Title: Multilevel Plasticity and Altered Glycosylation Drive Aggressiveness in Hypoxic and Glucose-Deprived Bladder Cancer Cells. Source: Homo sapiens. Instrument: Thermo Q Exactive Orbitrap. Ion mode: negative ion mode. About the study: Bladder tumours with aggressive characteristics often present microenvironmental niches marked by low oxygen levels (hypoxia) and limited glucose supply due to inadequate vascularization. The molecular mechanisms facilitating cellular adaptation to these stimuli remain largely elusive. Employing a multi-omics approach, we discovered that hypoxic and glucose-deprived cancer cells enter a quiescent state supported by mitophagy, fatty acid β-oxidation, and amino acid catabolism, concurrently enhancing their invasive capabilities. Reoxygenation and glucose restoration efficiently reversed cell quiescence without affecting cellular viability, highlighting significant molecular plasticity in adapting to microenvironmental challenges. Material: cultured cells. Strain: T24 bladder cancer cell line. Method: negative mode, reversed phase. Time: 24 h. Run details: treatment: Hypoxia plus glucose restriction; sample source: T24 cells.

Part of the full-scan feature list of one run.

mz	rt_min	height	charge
353.8963	0.65	1.1e5	-
135.9012	0.65	9.5e4	-
177.9407	0.65	9.2e4	-
317.9609	0.65	6.8e4	-
181.8984	0.65	6.7e4	-
198.9227	0.68	2.3e5	-
200.9197	0.68	1.3e5	-
243.9566	0.70	5.4e5	-
343.8946	0.70	4.8e5	-
275.9183	0.70	1.8e5	-
155.0264	0.74	5.9e5	-
232.9233	0.74	4.6e5	-
157.0234	0.74	2.0e5	-
346.8322	0.76	6.1e5	-
136.9519	0.76	5.8e5	-
264.8731	0.76	5.3e5	-
278.8446	0.76	4.8e5	-
488.7618	0.76	4.7e5	-
248.9006	0.76	4.2e5	-
120.9370	0.78	6.2e5	-
322.8446	0.78	4.4e5	-
165.9464	0.78	3.7e5	-
180.9422	0.78	3.6e5	-
165.9425	0.78	3.5e5	-
306.8890	0.78	3.0e5	-
100.9591	0.80	6.3e5	-
284.9070	0.80	6.3e5	-
179.0558	0.80	6.3e5	-
241.8829	0.80	5.6e5	-
286.8934	0.80	4.3e5	-
480.7863	0.80	4.3e5	-
98.9810	0.80	4.1e5	-
98.9285	0.80	4.0e5	-
360.8467	0.80	3.1e5	-
100.9541	0.80	3.1e5	-
229.0122	0.82	6.5e5	-
198.9271	0.82	5.9e5	-
290.8427	0.82	5.5e5	-
385.9458	0.82	5.0e5	-
882.7392	0.82	4.6e5	-
178.8974	0.82	4.1e5	-
594.7293	0.82	3.3e5	-
354.0636	0.82	3.3e5	-
289.0337	0.82	3.2e5	-
794.6819	0.82	3.1e5	-
220.9096	0.82	2.9e5	-
220.8903	0.82	2.8e5	-
176.9261	0.82	2.7e5	-
259.0230	0.82	2.1e5	-
170.8922	0.84	6.2e5	-
82.9707	0.84	6.0e5	-
314.8964	0.84	5.7e5	-
305.7986	0.84	5.5e5	-
247.8491	0.84	5.1e5	-
168.0427	0.84	3.8e5	-
142.9744	0.84	3.0e5	-
292.8395	0.84	2.4e5	-
208.8576	0.84	2.2e5	-
439.0773	0.84	2.2e5	-
192.8715	0.84	2.0e5	-
181.9375	0.86	4.1e5	-
140.9663	0.86	2.9e5	-
278.8899	0.86	2.8e5	-
206.8604	0.86	2.5e5	-
406.0670	0.86	2.2e5	-
268.8606	0.86	1.0e5	-
523.9944	0.88	6.6e5	-
621.9624	0.88	6.3e5	-
135.0305	0.88	6.2e5	-
286.8210	0.88	6.0e5	-
306.8065	0.88	5.6e5	-
420.9971	0.88	5.4e5	-
412.8431	0.88	5.3e5	-
302.0524	0.88	4.7e5	-
241.0027	0.88	4.2e5	-
741.9121	0.88	3.3e5	-
225.8658	0.88	3.3e5	-
443.7856	0.88	3.2e5	-
316.8821	0.88	2.8e5	-
194.9067	0.88	2.6e5	-
194.9498	0.88	2.4e5	-
532.8043	0.88	2.1e5	-
285.8239	0.88	1.9e5	-
191.0196	0.88	1.8e5	-
154.9057	0.88	1.8e5	-
244.8151	0.88	1.7e5	-
166.9745	0.88	1.5e5	-
432.0064	0.88	1.5e5	-
465.7690	0.90	4.8e5	-
200.9356	0.90	4.6e5	-
706.6661	0.90	4.4e5	-
292.8958	0.90	4.3e5	-
548.7703	0.90	4.1e5	-
344.8195	0.90	3.8e5	-
428.8202	0.90	3.7e5	-
414.8326	0.90	3.4e5	-
284.8337	0.90	3.1e5	-
283.8266	0.90	3.1e5	-
668.7184	0.90	3.0e5	-
588.7121	0.90	3.0e5	-
